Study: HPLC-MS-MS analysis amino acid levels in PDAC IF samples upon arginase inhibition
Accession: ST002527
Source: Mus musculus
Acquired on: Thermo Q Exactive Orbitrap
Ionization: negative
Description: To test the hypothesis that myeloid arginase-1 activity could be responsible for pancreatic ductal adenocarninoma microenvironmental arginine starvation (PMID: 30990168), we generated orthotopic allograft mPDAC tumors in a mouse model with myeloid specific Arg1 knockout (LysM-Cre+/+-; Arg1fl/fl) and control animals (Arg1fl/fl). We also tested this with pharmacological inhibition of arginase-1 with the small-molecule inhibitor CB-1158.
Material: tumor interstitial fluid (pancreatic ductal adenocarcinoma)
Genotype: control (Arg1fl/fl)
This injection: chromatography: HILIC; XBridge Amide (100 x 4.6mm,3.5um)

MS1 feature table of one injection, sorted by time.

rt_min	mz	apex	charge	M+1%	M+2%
11.13	89.0220	2.2e5	-	-	-
11.13	142.9986	1.3e5	-	-	-
11.13	89.0341	6.9e4	-	-	-
11.13	114.9362	5.0e4	-	-	-
11.13	141.0627	3.7e4	-	-	-
11.13	138.0562	1.5e4	-	-	-
11.13	294.9605	1.4e4	-	-	-
11.15	215.0149	1.1e4	-	-	-
11.18	393.2781	1.8e4	-	-	-
11.18	121.0136	1.5e4	-	-	-
11.18	97.9736	1.3e4	-	-	-
11.18	97.9758	1.2e4	-	-	-
11.18	346.0561	1.2e4	-	-	-
11.20	254.0153	3.4e4	-	-	-
11.20	156.9846	3.2e4	-	-	-
11.20	137.8920	1.4e4	-	-	-
11.20	87.0203	1.2e4	-	-	-
11.23	89.0148	5.3e4	-	-	-
11.23	159.9654	1.5e4	-	-	-
11.26	142.9987	1.3e5	-	-	-
11.26	89.0436	5.0e4	-	-	-
11.26	85.9999	4.8e4	-	-	-
11.26	270.7783	3.2e4	-	-	-
11.26	125.9002	3.2e4	-	-	-
11.26	89.4172	2.5e4	-	-	-
11.26	78.9191	1.4e4	-	-	-
11.26	218.1114	1.4e4	-	-	-
11.26	135.9210	1.2e4	-	-	-
11.28	155.0083	1.5e4	-	-	-
11.28	137.9911	1.4e4	-	-	-
11.28	186.0773	1.3e4	-	-	-
11.28	253.0928	1.3e4	-	-	-
11.28	119.0664	1.2e4	-	-	-
11.28	299.2594	1.2e4	-	-	-
11.31	61.0203	3.7e4	-	-	-
11.31	96.9220	1.9e4	-	-	-
11.31	130.0823	1.9e4	-	-	-
11.31	96.0093	1.2e4	-	-	-
11.33	132.9543	2.8e4	-	-	-
11.33	292.9460	1.4e4	-	-	-
11.36	116.9725	4.9e5	-	-	-
11.36	94.9250	9.5e4	-	-	-
11.36	60.0198	3.3e4	-	-	-
11.36	222.9679	1.4e4	-	-	-
11.36	165.0669	1.4e4	-	-	-
11.38	173.0043	1.7e5	-	-	-
11.38	314.9802	3.3e4	-	-	-
11.38	194.9557	1.4e4	-	-	-
11.41	141.0625	3.2e4	-	-	-
11.41	156.9857	2.7e4	-	-	-
11.41	85.0047	1.7e4	-	-	-
11.43	61.0203	3.3e4	-	-	-
11.43	121.0132	2.4e4	-	-	-
11.46	89.0341	4.3e4	-	-	-
11.48	122.0248	3.9e4	-	-	-
11.48	140.9722	3.1e4	-	-	-
11.48	330.9560	2.6e4	-	-	-
11.48	298.9329	1.6e4	-	-	-
11.48	141.0286	1.5e4	-	-	-
11.48	130.0920	1.3e4	-	-	-
11.51	136.8917	7.5e4	-	-	-
11.51	89.0446	6.3e4	-	-	-
11.51	180.9412	1.7e4	-	-	-
11.51	312.8981	1.6e4	-	-	-
11.51	132.9002	1.5e4	-	-	-
11.51	130.0594	1.4e4	-	-	-
11.51	304.2367	1.1e4	-	-	-
11.54	134.8948	2.7e5	-	-	-
11.54	89.0157	5.0e4	-	-	-
11.54	236.9159	4.6e4	-	-	-
11.54	122.0329	4.1e4	-	-	-
11.54	235.9536	3.9e4	-	-	-
11.54	201.1357	3.8e4	-	-	-
11.54	296.9373	2.8e4	-	-	-
11.54	254.9738	2.5e4	-	-	-
11.54	100.9687	2.4e4	-	-	-
11.54	200.9858	2.3e4	-	-	-
11.54	140.0355	1.8e4	-	-	-
11.54	240.9077	1.6e4	-	-	-
11.54	278.9288	1.4e4	-	-	-
11.54	100.0404	1.4e4	-	-	-
11.54	179.9446	1.3e4	-	-	-
11.54	144.0304	1.2e4	-	-	-
11.54	162.0491	1.2e4	-	-	-
11.54	140.9836	1.2e4	-	-	-
11.56	158.9931	1.4e5	-	-	-
11.56	178.9450	1.3e5	-	-	-
11.56	238.9117	5.0e4	-	-	-
11.56	212.9263	4.6e4	-	-	-
11.56	288.9086	3.5e4	-	-	-
11.56	214.9221	3.1e4	-	-	-
11.56	292.8993	2.8e4	-	-	-
11.56	270.9348	2.0e4	-	-	-
11.56	238.8918	2.0e4	-	-	-
11.56	290.9037	1.9e4	-	-	-
11.56	332.9513	1.8e4	-	-	-
11.56	314.8936	1.5e4	-	-	-
11.56	185.1184	1.4e4	-	-	-
11.56	171.8745	1.1e4	-	-	-
11.59	176.9493	1.6e5	-	-	-
11.59	294.9417	2.1e4	-	-	-
11.59	260.9525	1.7e4	-	-	-
11.59	97.9758	1.5e4	-	-	-
11.59	257.1143	1.1e4	-	-	-
11.61	89.0149	7.0e4	-	-	-
11.61	234.9204	3.3e4	-	-	-
11.61	177.9489	1.5e4	-	-	-
11.61	62.0014	1.3e4	-	-	-
11.64	135.0298	6.5e4	-	-	-
11.64	156.9382	1.2e4	-	-	-
11.67	89.0021	1.1e5	-	-	-
11.67	74.0330	1.6e4	-	-	-
11.67	87.0203	1.4e4	-	-	-
11.67	311.1684	1.3e4	-	-	-
11.67	108.0295	1.3e4	-	-	-
11.69	138.4334	7.5e4	-	-	-
11.69	89.2005	6.7e4	-	-	-
11.69	89.0344	6.3e4	-	-	-
11.69	88.8497	4.9e4	-	-	-
11.69	96.9601	1.7e4	-	-	-
11.71	191.0198	5.5e5	1	8	-
11.71	138.0868	3.0e5	-	-	-
11.71	147.0299	3.0e5	1	7	-
11.71	123.0614	6.6e4	-	-	-
11.71	89.0370	2.6e4	-	-	-
11.71	155.0085	1.5e4	-	-	-
11.71	170.9022	1.2e4	-	-	-
11.71	174.0408	1.2e4	-	-	-
11.74	195.0511	3.5e5	-	-	-
11.74	138.0491	1.6e5	-	-	-
11.74	138.1112	9.4e4	-	-	-
11.74	154.0623	8.4e4	-	-	-
11.74	212.0260	8.3e4	-	-	-
11.74	138.0828	6.1e4	-	-	-
11.74	209.0302	5.1e4	-	-	-
11.74	321.1596	4.9e4	-	-	-
11.74	213.0857	3.7e4	-	-	-
11.74	89.0136	3.6e4	-	-	-
11.74	163.0248	2.6e4	-	-	-
11.74	258.1177	2.3e4	-	-	-
11.74	149.0608	2.2e4	-	-	-
11.74	294.0290	2.1e4	-	-	-
11.74	306.0766	1.4e4	-	-	-
11.76	87.0090	3.7e5	-	-	-
11.76	138.0852	1.2e5	-	-	-
11.76	89.0474	9.3e4	-	-	-
11.76	135.0299	7.2e4	-	-	-
11.76	132.0305	5.4e4	-	-	-
11.76	334.0475	2.2e4	-	-	-
11.79	138.0979	3.3e5	1	18	65
11.79	138.1006	1.6e5	-	-	-
11.79	131.0906	1.5e5	-	-	-
11.79	137.9225	1.0e5	-	-	-
11.79	315.1502	7.9e4	-	-	-
11.79	223.0711	5.2e4	-	-	-
11.79	198.0491	4.5e4	-	-	-
11.79	302.0997	3.0e4	-	-	-
11.79	178.0861	2.9e4	-	-	-
11.79	137.3397	2.8e4	-	-	-
11.79	133.0090	2.7e4	-	-	-
11.79	131.0776	2.5e4	-	-	-
11.79	132.0797	2.5e4	-	-	-
11.79	121.0140	2.4e4	-	-	-
11.79	174.0701	2.4e4	-	-	-
11.79	130.0227	2.0e4	-	-	-
11.79	274.0263	1.7e4	-	-	-
11.79	336.0954	1.7e4	-	-	-
11.79	151.0401	1.5e4	-	-	-
11.79	314.0554	1.5e4	-	-	-
11.79	121.9997	1.3e4	-	-	-
11.79	156.0305	1.3e4	-	-	-
11.79	120.0828	1.2e4	-	-	-
11.81	137.0965	5.6e5	1	18	11
11.81	220.0965	5.3e5	-	-	-
11.81	236.0704	5.0e5	-	-	-
11.81	234.0812	2.0e5	-	-	-
11.81	94.9806	1.6e5	-	-	-
11.81	312.0588	1.6e5	-	-	-
11.81	196.0519	1.2e5	-	-	-
11.81	163.0735	1.1e5	-	-	-
11.81	299.1761	8.1e4	-	-	-
11.81	296.0827	7.7e4	-	-	-
11.81	165.0405	6.5e4	-	-	-
11.81	315.0415	5.4e4	-	-	-
11.81	238.0684	3.7e4	-	-	-
11.81	88.9374	3.4e4	-	-	-
11.81	178.0722	3.4e4	-	-	-
11.81	155.0464	2.1e4	-	-	-
11.81	397.1535	1.9e4	-	-	-
11.81	130.0591	1.5e4	-	-	-
11.81	83.0142	1.4e4	-	-	-
11.81	206.0810	1.4e4	-	-	-
11.81	292.9459	1.2e4	-	-	-
11.84	138.0878	3.9e5	-	-	-
11.84	138.0890	3.2e5	-	-	-
11.84	138.0734	7.4e4	-	-	-
11.84	138.1107	6.7e4	-	-	-
11.84	138.1057	6.3e4	-	-	-
11.84	136.0871	3.4e4	-	-	-
11.84	229.0594	3.1e4	-	-	-
